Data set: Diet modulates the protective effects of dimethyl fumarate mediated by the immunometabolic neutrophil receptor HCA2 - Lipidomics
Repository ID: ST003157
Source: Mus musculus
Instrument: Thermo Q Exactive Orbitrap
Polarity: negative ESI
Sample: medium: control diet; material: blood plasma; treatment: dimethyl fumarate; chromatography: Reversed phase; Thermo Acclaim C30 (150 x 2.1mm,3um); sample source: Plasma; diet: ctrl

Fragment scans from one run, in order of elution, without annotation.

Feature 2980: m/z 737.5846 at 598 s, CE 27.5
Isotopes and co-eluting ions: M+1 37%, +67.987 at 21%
85.9023		39
91.9773		108
209.2599		47
241.2173		301
253.0572		49
278.2838		46
288.2926		999
320.0841		48
481.7538		44

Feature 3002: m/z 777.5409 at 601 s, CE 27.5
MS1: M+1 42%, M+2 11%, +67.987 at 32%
60.9295		26
74.0757		29
79.9462		30
91.9738		130
172.0611		30
188.8169		32
215.2138		33
241.2177		320
288.2928		999
476.4440		38
709.5522		83

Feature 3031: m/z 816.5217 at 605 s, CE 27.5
91.9782		22
168.0435		33
224.0699		26
255.2339		29
269.2489		340
279.2332		999
281.2488		38
283.2436		30
293.2490		60
327.2334		45
494.3248		43
756.5562		53

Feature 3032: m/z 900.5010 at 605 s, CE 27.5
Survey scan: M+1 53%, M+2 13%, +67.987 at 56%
91.9737		999
99.8719		254
116.9101		276
144.9672		272
152.9954		359
283.2666		688
303.2324		402
383.3585		291
390.3642		323
419.2573		480
546.2866		467
565.2464		357
704.6968		341
819.9795		330
832.5104		975

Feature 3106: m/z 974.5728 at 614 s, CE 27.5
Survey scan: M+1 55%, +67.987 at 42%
91.9725		209
91.9784		188
112.9871		999
114.0561		88
151.1958		91
631.4237		105
770.9198		104

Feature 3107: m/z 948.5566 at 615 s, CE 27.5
91.9766		495
112.9872		999
117.1104		113
137.8319		124
156.8981		110
451.0878		119
473.3981		902
474.4033		456
589.1661		126
763.3578		134

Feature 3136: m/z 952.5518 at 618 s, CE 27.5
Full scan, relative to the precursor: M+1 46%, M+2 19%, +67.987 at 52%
91.9736		706
93.9116		145
112.9868		999
122.9465		135
303.2350		417
329.2444		163
473.5064		169
616.4749		193
676.2425		199
748.5320		302
752.3401		184

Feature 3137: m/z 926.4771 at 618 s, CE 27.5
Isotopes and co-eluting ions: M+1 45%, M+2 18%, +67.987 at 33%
65.9453		196
84.0050		211
91.9764		312
155.8865		231
205.8609		238
303.2333		999
505.9887		236
544.2866		272
744.2178		309
914.7281		291

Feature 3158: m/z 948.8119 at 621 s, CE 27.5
91.9728		245
91.9790		120
112.9872		999
114.9910		89
220.0946		69
574.4624		80
597.3566		77
634.7684		78
792.4978		66
869.6397		82

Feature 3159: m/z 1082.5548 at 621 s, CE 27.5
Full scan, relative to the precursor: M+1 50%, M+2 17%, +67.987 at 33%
91.9750		505
105.0776		54
112.9869		999
180.9739		81
266.2743		68
328.8558		64
387.8261		61

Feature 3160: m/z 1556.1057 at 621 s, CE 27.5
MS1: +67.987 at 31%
124.1221		84
124.7756		84
189.8304		109
203.1440		119
259.2438		245
303.2325		999
304.2381		239
436.2854		187
534.8665		155
588.3123		153
655.7609		175
722.5172		193

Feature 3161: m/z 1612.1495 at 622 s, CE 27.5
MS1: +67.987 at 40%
137.3028		77
142.4167		73
146.0906		64
161.5577		79
192.2393		87
250.7247		86
255.2336		999
283.2649		359
327.2333		478
386.9669		110
716.5843		190
717.5789		130
718.5406		297
818.5719		362
1059.9836		139

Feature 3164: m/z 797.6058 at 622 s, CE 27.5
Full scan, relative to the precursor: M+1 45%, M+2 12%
91.9727		170
118.9307		53
241.2170		332
286.2712		67
288.2927		999
309.3338		58
487.0858		66
523.2218		60
594.9499		67

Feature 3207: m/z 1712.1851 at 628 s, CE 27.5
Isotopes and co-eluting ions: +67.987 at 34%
168.0433		48
224.0699		59
283.2416		289
283.2684		608
284.2682		149
327.2328		999
328.2371		179
424.4075		56
465.2243		49
508.3410		180
768.9555		51
818.5707		370
819.5796		239
1092.0155		56
1344.2645		65
1422.1440		60

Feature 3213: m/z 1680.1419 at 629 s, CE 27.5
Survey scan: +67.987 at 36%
212.4171		694
249.8643		675
299.0271		897
319.8697		704
484.2707		811
580.7847		887
589.5386		868
958.4011		983
1177.2716		999

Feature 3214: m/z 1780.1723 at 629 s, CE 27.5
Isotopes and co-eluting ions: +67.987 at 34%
158.6820		483
192.0297		592
222.5740		778
235.3700		752
245.5758		632
286.3210		662
470.8876		824
510.4395		994
525.7334		803
1327.6892		999

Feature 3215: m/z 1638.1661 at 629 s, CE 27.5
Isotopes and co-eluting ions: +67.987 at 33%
129.2057		52
137.6830		48
150.6948		53
253.9460		78
255.2335		499
281.2480		999
283.2643		329
327.2322		602
435.3265		92
462.1846		80
614.7563		86
692.7404		88
744.5574		401
818.5700		424
961.9023		102
1483.4811		97

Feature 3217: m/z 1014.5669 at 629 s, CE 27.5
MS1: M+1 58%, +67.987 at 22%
91.9722		115
91.9783		177
94.0434		55
97.0498		44
97.9991		63
112.9870		999
126.8417		52
139.9664		48
340.7063		65
434.4250		63
481.5575		59
740.8888		51

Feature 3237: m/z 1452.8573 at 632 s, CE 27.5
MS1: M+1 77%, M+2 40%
101.0257		196
113.0260		189
143.0365		204
247.2872		195
306.0838		999
429.1497		174
630.6016		242
974.5223		206
1452.8451		772

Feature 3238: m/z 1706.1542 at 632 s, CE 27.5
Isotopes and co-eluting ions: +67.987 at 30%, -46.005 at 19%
123.9659		447
162.9407		558
170.1559		620
218.5051		531
375.8459		663
380.6804		697
385.4311		772
419.0702		659
442.6234		717
502.4091		851
594.7535		833
948.4858		869
1366.3236		875
1526.6288		999

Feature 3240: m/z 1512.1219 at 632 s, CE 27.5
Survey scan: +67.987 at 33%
106.3707		59
129.0897		53
172.1573		61
206.8817		59
255.2334		999
256.2359		202
263.1372		71
510.1161		65
557.3226		84
635.5240		73
718.5398		184
719.5457		97
1214.2195		83
1356.7313		72

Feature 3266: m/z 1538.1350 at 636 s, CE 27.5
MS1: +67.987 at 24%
114.1937		27
168.0446		30
224.1357		22
255.2058		30
255.2332		999
279.8082		25
281.2486		567
289.0568		20
337.4466		23
480.3093		76
718.5347		176
744.5553		190

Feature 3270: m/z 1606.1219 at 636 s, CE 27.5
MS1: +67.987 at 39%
112.9865		999
126.6233		172
132.0214		188
175.3656		215
180.4106		224
190.8065		286
223.1862		305
255.2330		328
256.7030		288
281.2506		315
780.6372		337
1265.3599		550

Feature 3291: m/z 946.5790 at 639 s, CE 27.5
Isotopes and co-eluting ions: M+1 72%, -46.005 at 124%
67.9272		149
75.0572		160
91.9728		996
91.9790		360
112.9872		999
181.8345		158
244.9508		193
317.3555		162
569.8130		234
585.8904		190

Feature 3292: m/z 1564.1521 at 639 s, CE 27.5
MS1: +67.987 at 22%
255.2333		365
281.2487		999
480.3094		63
744.5560		397

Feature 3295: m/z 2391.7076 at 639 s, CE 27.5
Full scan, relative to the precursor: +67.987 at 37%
170.5072		117
216.6249		108
255.2331		272
261.9505		150
281.2492		999
321.9023		120
394.6791		173
566.2195		164
744.5566		565
967.5591		212
2285.2139		230

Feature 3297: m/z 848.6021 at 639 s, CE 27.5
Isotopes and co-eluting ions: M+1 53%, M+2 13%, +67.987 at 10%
89.0251		999
91.9721		69
91.9780		118
107.0870		43
114.1067		41
255.2339		55
281.2486		167
478.8107		44
774.4029		42

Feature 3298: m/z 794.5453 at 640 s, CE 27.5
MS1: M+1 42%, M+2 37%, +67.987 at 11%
56.0547		35
60.0767		31
91.9756		180
255.2335		411
281.2484		999
283.2642		104
303.2329		178
349.0113		47
626.7523		42
744.5528		47

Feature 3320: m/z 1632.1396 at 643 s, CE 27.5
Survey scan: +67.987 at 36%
112.9871		999
120.4998		38
144.0059		48
189.1991		55
255.2335		141
281.2488		390
282.2542		111
301.7261		76
316.4355		62
493.9892		75
744.5617		170
745.5591		122
940.0654		82
1274.6394		86

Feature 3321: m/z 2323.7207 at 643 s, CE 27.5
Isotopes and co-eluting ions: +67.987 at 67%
255.2334		401
256.2371		33
281.2176		39
281.2488		999
282.2520		97
480.3106		77
505.5481		28
534.1006		24
637.6049		26
730.3260		26
744.5583		459
745.5592		112
1973.8087		31

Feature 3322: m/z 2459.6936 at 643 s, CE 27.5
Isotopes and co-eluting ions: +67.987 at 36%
190.6760		420
223.1813		450
224.0657		416
281.2496		936
335.0945		532
744.5617		999
1724.9238		704
1730.2968		756
1913.4124		907
1914.0409		806
2092.8865		803

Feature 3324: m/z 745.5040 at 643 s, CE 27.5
168.0440		50
224.0698		25
255.2334		380
256.2368		258
281.2488		999
282.2521		766
480.3112		25
481.3170		29

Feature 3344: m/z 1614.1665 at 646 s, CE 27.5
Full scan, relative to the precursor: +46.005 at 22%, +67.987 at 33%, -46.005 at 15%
168.0449		38
192.9601		39
224.0705		57
255.2336		355
259.2441		58
281.2487		999
281.2778		65
283.2642		360
303.2328		894
327.1539		41
391.2221		60
487.8734		62
508.3425		99
552.4075		41
574.3519		57
713.6757		55
744.5607		320
794.5743		336
1012.4041		62

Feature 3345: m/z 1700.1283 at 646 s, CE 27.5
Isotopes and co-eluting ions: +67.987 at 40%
122.9632		392
147.3332		456
149.1422		492
191.5490		528
316.5410		642
929.9707		846
1310.0376		996
1311.3600		984
1593.6641		999

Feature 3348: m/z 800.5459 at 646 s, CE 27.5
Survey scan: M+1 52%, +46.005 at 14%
91.9767		183
279.2332		999
279.2567		23
283.2643		339
769.7970		26
800.5441		40

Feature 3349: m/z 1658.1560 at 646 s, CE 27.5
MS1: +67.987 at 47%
136.3068		417
163.7408		495
173.0128		528
213.1352		580
366.8526		717
390.3140		790
499.3215		703
1238.1654		999

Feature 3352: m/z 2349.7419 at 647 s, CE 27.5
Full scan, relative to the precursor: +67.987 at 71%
171.3936		140
182.1570		147
209.5484		146
213.6472		158
255.2332		331
281.2490		999
296.7386		175
309.6744		164
316.7228		166
323.6328		179
494.5071		184
665.7798		200
744.5541		254
839.2426		254
1987.3619		261

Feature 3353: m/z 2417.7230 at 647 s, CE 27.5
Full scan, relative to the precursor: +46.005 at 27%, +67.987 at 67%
172.3956		531
192.7891		588
216.8697		641
310.6524		721
320.5795		738
462.9195		744
576.5778		841
598.4598		799
801.6715		974
1681.4606		999

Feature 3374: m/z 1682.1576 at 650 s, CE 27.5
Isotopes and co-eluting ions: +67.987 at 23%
129.0737		494
144.7407		522
267.4603		737
281.2493		873
298.0394		815
348.7157		780
892.6674		999

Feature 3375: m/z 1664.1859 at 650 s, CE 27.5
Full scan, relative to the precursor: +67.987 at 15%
168.0442		23
224.0703		22
259.2431		62
283.2644		418
284.2678		91
303.2331		999
304.2366		256
508.3413		102
509.3428		28
794.5711		242
795.5745		202

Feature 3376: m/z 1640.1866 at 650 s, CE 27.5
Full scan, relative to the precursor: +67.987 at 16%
124.9568		21
137.0162		27
155.4041		30
168.0440		44
188.0197		30
222.1850		33
223.3832		37
224.0691		37
240.7751		37
255.2321		92
259.2411		61
275.6417		33
279.2333		177
280.2361		40
281.2487		999
282.2511		214
283.2646		418
284.2667		45
303.2331		800
304.2364		179
307.2642		110
508.3381		112
513.9988		43
770.5657		257
771.5792		130
794.5760		217
795.5808		216
870.0465		54

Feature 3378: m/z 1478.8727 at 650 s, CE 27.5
143.0366		94
154.0527		103
158.0472		128
186.0407		103
306.0841		999
989.2941		105
1171.7747		169
1478.8766		796

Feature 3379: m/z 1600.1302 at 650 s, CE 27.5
117.4790		92
127.5109		91
143.0864		103
176.6389		117
189.8459		133
243.8607		128
257.6540		142
267.7435		141
283.2380		252
283.2682		809
290.3049		135
327.2330		999
364.2408		174
501.0304		194
635.0632		189
790.5413		340

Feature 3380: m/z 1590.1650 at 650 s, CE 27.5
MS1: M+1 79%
109.8463		81
146.8000		89
165.4870		94
175.2930		98
230.2051		105
255.2330		300
281.2493		999
482.2581		135
619.1917		157
744.5565		198
770.5707		221
819.1135		140

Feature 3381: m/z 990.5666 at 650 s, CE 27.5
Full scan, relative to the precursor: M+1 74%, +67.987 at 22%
91.9715		352
91.9780		756
110.0857		81
112.9870		999
400.7986		91
596.8665		95
769.0640		99
967.3926		121

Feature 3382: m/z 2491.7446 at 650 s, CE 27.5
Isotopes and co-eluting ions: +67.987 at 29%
190.5266		374
227.8931		450
303.2315		999

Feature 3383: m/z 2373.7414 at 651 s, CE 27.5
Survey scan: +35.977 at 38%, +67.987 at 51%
167.4005		290
191.3575		269
192.7883		277
281.2494		999
325.5538		294
331.3097		350
375.2762		396
389.3226		333
657.0398		437

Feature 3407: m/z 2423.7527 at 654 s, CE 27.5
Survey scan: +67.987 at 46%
194.8356		76
255.2330		194
281.2493		670
283.2630		479
303.2326		999
508.3437		135
744.5586		174
794.5750		746
872.1393		110
1015.4114		138
1744.1010		124

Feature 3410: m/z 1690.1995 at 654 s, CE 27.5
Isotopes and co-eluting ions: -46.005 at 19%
145.6097		89
204.7529		109
263.9484		122
272.2123		133
283.2649		421
290.0991		118
303.2337		999
329.2494		174
794.5722		233
850.4402		178

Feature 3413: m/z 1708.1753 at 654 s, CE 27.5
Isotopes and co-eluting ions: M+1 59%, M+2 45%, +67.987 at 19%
185.9507		729
226.3576		751
303.2319		999
375.0752		938
426.3142		980
525.1628		978

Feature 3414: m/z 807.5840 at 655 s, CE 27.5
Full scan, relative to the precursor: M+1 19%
71.8921		211
84.1073		175
91.9715		320
91.9773		518
108.0764		193
256.2366		452
281.2504		651
282.2516		999
283.2558		447
403.8132		194
445.9896		227
661.2752		240
679.1761		231
